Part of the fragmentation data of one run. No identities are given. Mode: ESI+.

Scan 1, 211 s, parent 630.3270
187.1086 180
201.1274 119
229.1217 116
229.1538 212
244.1323 124
244.1678 118
245.1131 999
391.1993 104
628.3825 139
630.3323 186

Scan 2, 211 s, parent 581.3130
197.1304 167
201.1230 194
215.1401 999
216.1407 155
243.1343 295
244.1286 176
308.1590 151
326.1715 265
397.2093 215
563.2812 331

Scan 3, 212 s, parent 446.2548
110.0759 274
156.0784 439
169.1370 245
195.0893 346
197.0947 248
197.1308 290
213.1001 274
214.1192 999
244.1297 267
270.1187 466

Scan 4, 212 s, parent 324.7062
86.1026 559
110.0746 480
120.0842 896
129.1055 574
130.0888 505
147.1157 451
159.0910 283
191.1158 262
204.1337 999
275.1700 272

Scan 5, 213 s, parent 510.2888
110.0750 150
129.1063 234
136.0774 390
197.1273 151
214.1187 999
215.1253 165
223.1539 266
229.1546 282
251.1496 438
313.1866 154

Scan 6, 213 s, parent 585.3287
129.1060 180
171.1506 218
199.1464 174
229.1536 136
230.0775 999
230.1512 273
300.1907 360
315.1673 135
343.1592 282
529.3345 157

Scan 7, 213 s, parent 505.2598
120.0833 524
129.1063 999
133.0648 503
136.0762 366
197.1306 483
215.1379 713
229.1537 924
243.1346 636
263.1388 438
276.1349 367

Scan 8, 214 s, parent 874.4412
214.1196 488
263.1391 357
300.1297 413
313.1860 509
399.1996 340
501.2776 459
595.2841 495
612.3087 999
613.3121 360
874.4385 682

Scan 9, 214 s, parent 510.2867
86.1005 168
110.0761 185
129.1055 249
136.0780 696
197.1277 164
214.1186 999
215.1371 225
223.1540 270
229.1552 291
251.1495 373

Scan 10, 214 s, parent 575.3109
185.1656 999
213.1605 622
214.1184 421
215.1394 323
229.1526 316
243.1355 476
244.1299 326
245.1315 300
276.1333 321
374.1710 320

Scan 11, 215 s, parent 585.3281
129.1045 206
202.0824 126
230.0769 999
230.1503 239
300.1898 313
315.1636 118
343.1590 242
357.1797 121
357.2116 190
428.2831 124

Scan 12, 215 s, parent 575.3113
185.1666 999
187.1086 486
201.1239 400
213.1613 622
215.1399 411
228.1335 322
229.1518 423
243.1344 445
244.1300 413
374.1730 455

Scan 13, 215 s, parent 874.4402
214.1195 331
263.1352 227
300.1321 292
313.1858 282
431.2457 312
501.2737 340
595.2868 310
612.3061 999
613.3080 351
874.4461 629

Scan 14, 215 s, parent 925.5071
325.1830 130
455.2540 136
471.2558 988
472.2613 249
584.3342 153
762.4020 86
779.4375 115
922.0089 999
923.0137 309
925.5104 732

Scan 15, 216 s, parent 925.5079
229.1522 99
454.2339 78
455.2578 104
471.2548 722
472.2559 168
482.2612 181
584.3369 88
922.0095 999
923.0150 262
925.5107 478

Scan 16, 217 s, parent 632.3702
147.0784 384
201.1211 215
217.1340 558
229.1534 360
245.1269 590
263.1386 270
294.1441 379
391.1953 999
392.1998 262
632.3743 437

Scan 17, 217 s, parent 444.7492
86.1021 479
115.0903 748
129.1045 776
159.0929 921
197.1293 567
204.1351 639
215.1388 712
229.1541 999
230.1548 475
390.2130 940

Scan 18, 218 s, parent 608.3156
120.0832 384
201.1242 478
215.1411 494
231.1105 559
244.1655 764
249.1225 969
259.1081 549
276.1344 490
387.1641 999
405.1754 431

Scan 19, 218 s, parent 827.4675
229.1539 364
244.1275 367
263.1371 334
315.1632 505
342.1987 779
373.2061 722
399.2253 479
441.2251 423
685.3830 614
827.4733 999

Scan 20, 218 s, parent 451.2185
84.0873 116
86.1014 290
110.0756 240
120.0843 999
129.1042 291
136.0802 147
143.1201 343
147.0459 169
159.0927 214
229.1530 159

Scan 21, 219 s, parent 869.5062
272.1599 340
398.1656 258
467.2592 281
485.2693 238
580.3418 723
581.3474 240
598.3549 999
599.3550 257
628.3293 456
869.5056 656

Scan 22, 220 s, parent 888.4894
187.1096 110
215.1376 97
229.1535 153
244.1295 160
390.2105 215
426.2332 105
499.2904 100
575.2896 174
647.3478 98
888.4888 999

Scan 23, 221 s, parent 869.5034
371.2269 301
398.1666 354
570.3638 370
580.3491 645
598.3544 999
599.3581 317
628.3257 883
629.3359 318
739.3647 311
869.5065 938

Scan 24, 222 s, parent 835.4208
201.1251 856
355.1970 661
373.2064 838
419.1582 831
504.2440 452
601.2690 480
619.2770 999
700.3379 600
718.3460 868
835.4234 749

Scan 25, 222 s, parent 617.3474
177.0578 360
187.1448 999
199.1827 305
201.1250 316
215.1395 697
229.1194 447
229.1541 218
263.1361 338
286.1406 375
387.1870 591

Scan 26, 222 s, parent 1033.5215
435.1887 999
436.1949 204
486.2531 183
506.2282 320
507.2300 110
528.2989 205
581.3297 98
599.3374 779
600.3440 228
1033.5334 442

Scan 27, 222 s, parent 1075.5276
376.2296 81
438.2407 160
500.2753 81
576.2734 275
577.2676 143
668.3712 95
797.4040 580
798.4021 222
1073.5173 74
1075.5278 999

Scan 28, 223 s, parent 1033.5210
415.2149 138
435.1890 999
436.1940 185
486.2514 240
506.2252 394
528.3020 220
581.3320 146
599.3386 915
600.3437 310
1033.5236 579

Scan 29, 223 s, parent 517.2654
86.1017 272
150.0616 419
159.0950 320
199.1808 303
201.1229 278
215.1396 999
229.1542 318
251.1078 303
285.1540 291
435.1900 348

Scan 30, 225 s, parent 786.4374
183.1505 208
211.1447 473
261.1237 190
443.2636 197
471.2583 664
472.2616 173
584.3439 999
585.3407 367
673.3529 257
786.4333 495

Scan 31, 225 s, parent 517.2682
86.1015 595
120.0845 561
159.0956 549
186.1231 559
199.1813 914
201.1266 645
215.1388 897
227.1763 999
229.1561 590
285.1559 577

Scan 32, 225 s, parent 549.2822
110.0746 353
116.0745 348
120.0843 402
129.1066 439
146.0826 999
173.1316 380
185.0939 367
201.1248 705
259.1634 647
287.1605 436

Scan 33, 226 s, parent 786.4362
183.1524 169
211.1452 448
229.1182 167
443.2606 212
471.2571 536
556.3451 203
584.3405 999
585.3467 299
673.3517 191
786.4377 656

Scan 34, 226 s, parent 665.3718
159.0916 332
201.1221 999
215.1396 522
219.1342 676
229.1173 719
229.1544 397
300.1855 330
330.1633 373
403.2029 469
663.3710 529

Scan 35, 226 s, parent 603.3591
86.1013 788
159.0952 581
201.1234 833
215.1396 569
229.1541 720
230.1162 964
242.1131 999
258.1574 768
260.1235 847
263.1390 720

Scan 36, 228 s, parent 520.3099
86.1002 240
110.0749 363
120.0838 999
129.1041 410
159.0930 279
191.1172 486
199.1812 775
201.1220 247
219.1120 309
227.1738 383

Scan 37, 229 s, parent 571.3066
171.1124 319
171.1495 302
183.1524 309
185.1672 462
201.1240 312
215.1401 493
229.1217 313
229.1544 648
553.2939 427
571.3044 999

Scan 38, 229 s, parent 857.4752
183.1517 151
211.1431 169
263.1393 139
471.2584 216
513.2959 407
584.3427 269
671.3826 314
672.3788 154
744.3882 156
857.4780 999

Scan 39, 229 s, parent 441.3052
86.1023 268
110.0769 739
120.0842 999
129.1057 277
147.0467 432
159.0954 394
183.1487 475
185.1658 323
197.1325 254
328.1133 261

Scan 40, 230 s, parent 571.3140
171.1503 603
201.1268 242
215.1390 384
229.1164 218
229.1550 653
243.1300 210
302.1501 999
312.1911 621
342.2040 263
389.1805 269

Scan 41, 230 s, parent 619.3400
120.0838 149
147.0775 230
177.0549 168
201.1235 157
226.1199 174
233.1668 284
244.1285 999
245.1294 226
261.1599 231
540.0049 236

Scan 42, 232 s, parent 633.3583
197.1307 331
214.1544 891
217.1315 267
224.1412 173
225.1234 192
229.1564 174
242.1505 890
279.1330 999
355.2343 514
391.1940 174

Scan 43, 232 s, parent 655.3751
147.0802 733
201.1259 199
212.1036 220
215.1419 299
229.1516 463
260.1606 393
373.1732 231
471.2571 999
584.3449 333
653.3707 225

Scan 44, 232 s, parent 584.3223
86.1014 404
129.1055 297
183.1511 999
184.1574 391
211.1432 764
215.1363 477
229.1544 868
355.2364 329
479.2539 801
479.7639 364

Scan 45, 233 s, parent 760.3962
159.0936 305
245.0902 285
262.1182 507
329.1808 250
386.2020 369
400.2185 750
471.2925 516
499.2873 999
500.2886 264
760.3981 320

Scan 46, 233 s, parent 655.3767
147.0784 632
171.1136 231
201.1230 238
212.1021 452
229.1574 259
260.1609 484
263.1363 237
471.2513 999
584.3332 263
653.3733 322

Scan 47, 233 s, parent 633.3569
120.0834 423
129.1053 434
214.1545 599
215.1386 405
217.1309 819
242.1515 713
245.1284 504
279.1349 999
355.2306 495
391.1960 421

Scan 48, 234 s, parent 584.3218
120.0818 255
147.1160 236
156.0780 249
183.1491 999
211.1431 957
212.1469 238
229.1528 746
355.1976 276
479.2546 777
479.7515 392

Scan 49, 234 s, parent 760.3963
159.0939 527
245.0914 457
262.1191 866
269.1240 363
368.1918 319
386.2040 381
400.2173 962
471.2881 497
499.2839 999
760.4033 321

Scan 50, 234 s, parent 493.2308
86.1026 235
110.0754 999
120.0839 419
156.0780 674
201.1255 424
229.1533 239
235.1171 370
243.1048 220
260.1968 229
263.1377 550

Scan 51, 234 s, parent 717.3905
101.0758 139
171.1131 164
185.0913 142
197.1285 169
272.1594 882
273.1622 181
299.1696 999
419.2268 257
446.2308 202
486.2141 148

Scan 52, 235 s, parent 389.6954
103.0591 166
110.0747 564
120.0839 999
129.1061 194
130.0896 278
166.0612 148
188.0726 157
196.1451 152
197.1279 160
235.1180 256

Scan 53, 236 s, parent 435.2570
86.1024 424
110.0764 492
116.0740 217
120.0853 999
129.1043 311
130.0670 196
156.0803 199
159.0942 286
173.1297 218
177.1035 746

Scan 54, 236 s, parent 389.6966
103.0584 231
110.0738 839
111.0782 176
120.0840 999
129.1051 246
130.0887 175
159.0907 189
166.0621 202
197.1278 201
235.1180 285

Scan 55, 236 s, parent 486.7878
86.1012 353
129.1053 413
147.1148 322
197.1314 276
199.1808 746
215.1387 412
227.1743 485
243.1352 999
246.1816 280
314.1708 306

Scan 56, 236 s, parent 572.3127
86.1017 398
166.0626 370
201.1212 531
211.1437 393
213.1239 578
215.1390 530
229.1549 999
235.1180 615
243.1309 419
344.1782 415

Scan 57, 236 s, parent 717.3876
173.1312 309
186.0873 683
215.1404 569
229.1183 285
229.1520 358
272.1600 892
280.1643 289
298.1770 396
299.1710 999
414.1976 310

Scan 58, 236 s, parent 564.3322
120.0857 446
129.1047 308
171.1140 540
201.1201 448
219.1476 359
229.1182 486
302.1512 489
330.1971 286
441.2657 576
564.3362 999

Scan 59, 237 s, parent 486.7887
86.1013 382
129.1048 611
147.1149 686
185.1293 450
199.1810 776
215.1393 475
227.1756 459
243.1344 999
246.1806 679
314.1685 554

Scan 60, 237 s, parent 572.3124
201.1247 480
207.1251 466
213.1236 973
215.1370 659
228.1366 491
229.1550 687
230.0752 617
235.1183 999
312.1916 444
344.1791 486

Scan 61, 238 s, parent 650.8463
143.1207 985
147.0787 303
171.1154 999
201.1257 255
215.1373 307
229.1575 575
270.1814 465
371.2306 396
637.2482 262
650.8451 954

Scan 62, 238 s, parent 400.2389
86.1013 131
110.0743 178
120.0841 999
129.1049 165
143.1211 508
157.0988 126
171.1153 150
173.1307 172
185.0933 242
272.1684 97

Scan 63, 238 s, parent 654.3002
143.1208 831
147.0793 429
171.1136 999
201.1252 317
215.1397 271
270.1814 759
471.2543 607
637.2479 234
650.8393 227
651.3439 344

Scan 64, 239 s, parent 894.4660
429.2664 106
531.2576 572
532.2611 143
558.3118 190
657.3714 179
694.3129 151
786.4372 116
891.4443 115
892.4601 999
894.4634 526

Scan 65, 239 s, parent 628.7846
105.0704 202
199.0736 125
216.0985 999
217.1032 137
229.1181 135
229.1538 137
244.1308 136
278.1520 155
345.1434 132
522.2694 312

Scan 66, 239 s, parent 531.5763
86.0995 259
110.0747 359
120.0844 359
147.0781 260
159.0914 286
183.1525 299
201.1222 392
215.1372 308
237.1243 999
310.1722 276

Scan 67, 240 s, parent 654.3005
143.1207 864
171.1142 999
201.1237 415
270.1801 823
371.2278 355
471.2546 306
569.2487 278
650.8483 248
651.3516 464
654.3030 244

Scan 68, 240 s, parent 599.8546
120.0847 174
143.1219 89
171.1146 215
229.1548 133
318.1795 85
441.2718 128
441.7673 105
514.8018 133
537.3144 97
599.8571 999

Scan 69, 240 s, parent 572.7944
86.1025 459
129.1035 423
189.1244 874
202.0835 519
213.1251 396
229.1575 392
230.0776 999
231.0972 444
243.1441 381
359.1171 354

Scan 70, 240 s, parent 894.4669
187.1082 136
284.1488 88
531.2610 427
532.2507 138
558.3159 114
626.2911 79
651.1851 88
694.3245 124
892.4536 999
894.4639 360

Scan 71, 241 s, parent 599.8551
120.0835 237
171.1151 205
215.1415 111
229.1562 158
272.1720 143
400.2153 102
441.2657 252
441.7706 116
537.3067 128
599.8552 999

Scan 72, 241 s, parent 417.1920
110.0738 504
120.0843 844
136.0781 999
143.1209 308
156.0795 546
159.0966 212
166.0618 282
235.1172 268
237.1228 877
243.1075 408

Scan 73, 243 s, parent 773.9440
337.2534 35
462.2645 271
463.2682 84
480.2760 999
481.2799 302
482.2767 67
498.2868 167
499.2908 45
516.2983 272
517.3002 50

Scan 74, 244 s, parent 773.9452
462.2659 208
463.2671 62
480.2759 999
481.2795 294
482.2792 96
498.2861 140
499.2921 42
516.2977 166
517.3015 40

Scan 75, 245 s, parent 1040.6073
480.2748 999
481.2827 409
482.2794 92
498.2895 198
516.2995 629
517.3041 188
538.2775 175
1031.5857 462
1032.5911 389
1033.5930 238

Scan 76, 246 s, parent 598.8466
157.1352 530
185.1296 267
242.1498 999
243.1492 74
258.1468 79
275.1774 76
327.2377 412
342.1238 71
355.2372 190
455.2091 77

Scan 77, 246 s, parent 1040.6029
480.2758 999
481.2829 312
482.2769 135
498.2854 214
516.2973 507
517.2966 133
538.2852 173
1031.5875 678
1032.5941 381
1033.5984 139

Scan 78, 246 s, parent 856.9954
327.2346 336
355.2331 311
462.2632 207
480.2771 999
481.2812 240
598.8444 446
599.3488 409
599.8459 126
600.3491 127
842.4603 180

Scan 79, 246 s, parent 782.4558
462.2681 134
463.2708 65
480.2781 999
481.2800 451
482.2769 90
498.2851 250
499.2894 63
516.2983 215
517.2969 66
538.2806 180

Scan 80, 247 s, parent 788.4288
148.0048 430
272.1602 901
370.2094 724
462.2652 654
463.2691 434
480.2743 999
481.2787 457
517.2780 923
518.2685 457
538.2759 689

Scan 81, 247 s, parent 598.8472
143.1218 114
157.1350 489
185.1285 310
242.1468 999
243.1512 142
258.1404 135
275.1739 95
327.2422 358
328.2421 107
355.2368 216

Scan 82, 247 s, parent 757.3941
116.0741 131
201.1251 106
337.2514 113
462.2703 192
463.2674 132
480.2768 999
481.2770 262
498.3015 135
499.2854 128
516.2973 127

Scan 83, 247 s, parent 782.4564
462.2678 176
463.2635 64
480.2749 999
481.2782 270
482.2784 69
498.2856 320
499.2891 96
516.2974 240
517.2949 72
538.2831 144

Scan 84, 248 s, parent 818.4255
337.2498 126
462.2686 354
480.2775 999
481.2812 407
482.2841 151
483.2654 120
498.2903 215
544.2705 311
546.2905 117
628.3257 171

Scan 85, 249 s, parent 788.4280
126.0260 370
337.2465 218
462.2668 257
480.2769 999
481.2763 365
482.2869 165
520.2640 272
538.2842 420
539.2892 265
540.2919 139

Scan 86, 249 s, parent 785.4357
462.2664 215
463.2639 60
480.2756 999
481.2801 318
482.2767 104
498.2861 257
499.2927 103
516.2957 191
517.3002 78
538.2769 248

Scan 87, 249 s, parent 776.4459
126.0255 37
462.2649 203
463.2680 66
480.2757 999
481.2790 293
482.2782 100
498.2861 217
499.2901 73
516.2979 90

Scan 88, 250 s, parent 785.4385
462.2632 157
472.2755 83
480.2764 999
481.2796 364
482.2758 87
498.2889 223
499.2888 126
516.2979 229
533.3215 85
538.2797 213

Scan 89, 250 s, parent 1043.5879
480.2750 999
481.2801 303
482.2750 145
498.2864 390
516.2980 610
517.2957 112
538.2843 215
1031.5898 566
1032.6017 411
1033.5908 250

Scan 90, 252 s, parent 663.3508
126.0245 82
136.0808 208
199.1456 200
205.1005 93
233.1300 155
302.1487 999
303.1506 192
327.1957 82
464.2899 82
465.2123 167

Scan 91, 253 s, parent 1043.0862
480.2734 967
481.2786 300
482.2806 181
498.2841 345
516.2961 442
532.2960 203
538.2787 236
1031.5889 999
1032.5995 779
1033.5889 332

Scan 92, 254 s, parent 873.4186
388.0945 337
462.2618 377
473.1907 297
480.2747 979
481.2826 274
498.2869 240
501.1780 875
572.2200 999
643.2542 645
644.2574 303

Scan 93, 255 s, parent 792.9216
126.0231 142
462.2677 247
463.2689 135
480.2767 999
481.2713 380
498.2937 194
514.2842 100
516.2968 112
536.2568 108
538.2800 231

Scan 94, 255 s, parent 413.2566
86.1007 194
155.0833 668
199.1808 477
227.1755 719
256.1300 310
268.1674 254
284.1226 999
285.1245 214
369.2122 239
397.2057 386

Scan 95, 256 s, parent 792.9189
462.2663 270
463.2669 82
464.2590 80
480.2748 999
481.2796 261
496.2724 126
498.2875 160
514.2685 97
516.3013 88
538.2740 238

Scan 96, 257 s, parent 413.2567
145.0314 151
147.0463 316
155.0832 45
177.0562 999
178.0599 137
199.1820 51
227.1781 58
235.1450 143
265.1530 112
284.1252 76

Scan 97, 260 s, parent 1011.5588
462.2631 205
478.2592 172
479.2617 72
480.2749 453
481.2770 149
496.2205 73
496.2713 999
497.2770 318
498.2855 286
499.2886 83

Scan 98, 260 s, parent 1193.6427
462.2637 334
463.2556 69
480.2721 475
481.2719 129
496.2685 65
498.2846 611
499.2889 205
516.2951 999
517.2977 230
1031.5920 88

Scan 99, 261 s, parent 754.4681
86.1023 144
126.0261 183
187.1081 145
227.1731 130
284.1189 189
286.1772 127
415.2141 999
416.2194 195
462.2621 113
480.2708 133

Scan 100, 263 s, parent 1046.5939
462.2686 130
480.2771 451
481.2810 145
496.2716 999
497.2743 312
498.2765 258
499.2810 107
514.2786 108
529.2762 114
538.2857 103

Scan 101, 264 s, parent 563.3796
86.1008 101
110.0775 93
120.0849 87
126.0269 102
139.1140 85
187.1083 91
195.1121 76
462.2605 95
464.2767 121
563.3777 999

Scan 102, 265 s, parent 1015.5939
462.2661 798
463.2689 217
464.2810 680
478.2610 211
480.2752 999
481.2793 339
496.2731 260
498.2867 718
499.2907 227
516.2968 384

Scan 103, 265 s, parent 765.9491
462.2648 999
463.2694 263
464.2801 469
478.2583 158
480.2757 903
481.2803 267
482.2841 165
498.2875 709
499.2904 205
516.2962 479

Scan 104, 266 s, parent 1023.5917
462.2639 265
480.2752 493
481.2829 221
498.2873 910
499.2896 219
514.2822 201
516.2966 999
517.3012 365
1015.5950 513
1016.5961 220

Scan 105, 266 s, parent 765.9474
337.2503 99
462.2653 999
463.2685 262
464.2803 286
480.2757 808
481.2819 218
498.2864 686
499.2891 193
516.2979 330
517.2979 112

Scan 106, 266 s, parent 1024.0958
462.2666 281
463.2665 128
480.2742 514
481.2787 141
498.2872 967
499.2923 239
516.2974 999
517.3023 271
1015.5961 427
1016.6031 239

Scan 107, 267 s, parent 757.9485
462.2638 999
463.2703 276
464.2823 967
465.2825 254
480.2802 633
481.2776 243
482.2956 192
498.2886 486
499.2947 178
516.3043 192

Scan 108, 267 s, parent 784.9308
462.2650 954
463.2682 149
480.2728 529
481.2697 118
498.2887 603
499.2903 103
516.2961 522
517.3006 116
538.2804 999
539.2833 323

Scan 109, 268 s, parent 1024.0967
462.2615 237
463.2670 108
480.2749 423
498.2879 706
499.2872 264
516.2960 999
517.3028 276
1015.5941 568
1016.5942 239
1017.5927 150

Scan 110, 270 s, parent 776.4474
337.2505 94
462.2647 999
463.2674 300
464.2652 100
480.2751 697
481.2786 201
498.2857 642
499.2900 202
516.2966 382
517.3006 121

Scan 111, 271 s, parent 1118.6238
462.2696 264
480.2767 168
481.2785 77
498.2802 119
531.2538 999
532.2585 254
588.3732 87
694.3174 173
1031.5826 86
1118.6304 594

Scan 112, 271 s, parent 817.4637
126.0260 99
337.2505 194
462.2646 999
463.2676 430
480.2763 739
481.2746 137
498.2859 297
499.2867 114
516.2993 125
531.2567 141

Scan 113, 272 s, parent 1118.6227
462.2661 539
480.2715 426
498.2865 282
499.2802 231
516.2993 247
531.2535 999
532.2583 294
588.3828 202
694.3167 219
1118.6235 630

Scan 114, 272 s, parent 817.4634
337.2513 175
462.2625 999
463.2699 332
480.2751 354
481.2795 134
498.2817 263
499.2936 65
501.2865 76
516.2905 78
532.2506 83

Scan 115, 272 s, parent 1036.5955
462.2651 999
463.2680 705
464.2673 281
480.2753 925
481.2786 656
498.2860 866
499.2903 597
500.2875 281
516.2962 473
517.3008 323

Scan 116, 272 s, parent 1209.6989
462.2697 421
480.2810 216
498.2798 267
516.2878 413
517.3065 165
533.3157 313
1031.5948 999
1032.5841 547
1033.5839 328
1034.6168 117

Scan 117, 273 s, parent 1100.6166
462.2635 999
463.2767 208
480.2715 821
481.2755 215
498.2839 816
499.3026 203
500.2828 180
516.2937 684
517.3056 258
1032.5973 168

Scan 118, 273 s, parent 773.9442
337.2503 104
462.2649 999
463.2682 317
464.2688 82
480.2766 715
481.2788 215
498.2866 641
499.2900 200
516.2973 413
517.2985 140

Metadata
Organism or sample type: Mus musculus
Mass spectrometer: maXis 4G
Extract: methanol-water (7:3)
Material: jejunum
Treatment: glycocholic acid gavage
Study: Bile acids gavage experiment
Accession: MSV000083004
